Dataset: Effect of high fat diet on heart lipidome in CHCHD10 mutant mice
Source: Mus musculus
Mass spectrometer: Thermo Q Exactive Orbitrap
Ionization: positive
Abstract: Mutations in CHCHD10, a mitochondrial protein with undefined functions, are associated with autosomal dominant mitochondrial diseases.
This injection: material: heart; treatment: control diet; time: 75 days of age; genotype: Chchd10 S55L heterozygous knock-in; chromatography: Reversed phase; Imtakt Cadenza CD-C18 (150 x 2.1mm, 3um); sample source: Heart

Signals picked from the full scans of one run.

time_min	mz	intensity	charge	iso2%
16.11	861.5425	1.4e6	-	-
16.11	664.4882	9.8e5	-	-
16.13	599.5017	1.0e6	-	-
16.13	480.5490	8.8e5	-	-
16.15	816.5892	1.0e6	-	-
16.17	764.5570	4.9e6	1	-
16.17	913.5262	1.3e6	1	-
16.17	615.4986	6.2e5	-	-
16.17	850.6034	5.2e5	-	-
16.17	883.5315	4.8e5	-	-
16.19	870.5367	4.3e6	1	23
16.19	933.5438	3.7e6	1	22
16.19	833.5034	1.6e6	-	-
16.19	888.5663	1.3e6	-	-
16.19	841.5575	1.2e6	1	-
16.19	778.4775	6.0e5	-	-
16.19	882.5956	5.3e5	-	-
16.21	627.5346	3.7e6	1	13
16.21	633.5092	1.6e6	1	-
16.21	776.5824	1.0e6	1	-
16.21	939.5411	9.8e5	1	-
16.21	532.4109	7.1e5	-	-
16.21	696.4945	5.8e5	-	-
16.21	949.5126	5.5e5	-	-
16.21	786.5039	5.4e5	-	-
16.21	955.5253	5.1e5	-	-
16.21	890.6340	5.0e5	-	-
16.21	784.4862	4.7e5	-	-
16.21	665.4924	4.3e5	-	-
16.21	837.5949	3.6e5	-	-
16.23	762.5018	3.7e6	1	-
16.23	778.5739	3.3e6	1	11
16.23	714.5066	3.0e6	1	-
16.23	909.5467	1.2e6	1	-
16.23	884.6120	1.2e6	-	-
16.23	826.5954	9.6e5	1	-
16.23	778.5374	6.5e5	-	-
16.23	338.3410	4.4e5	-	-
16.25	794.5089	5.6e6	1	12
16.25	904.5890	3.4e6	1	21
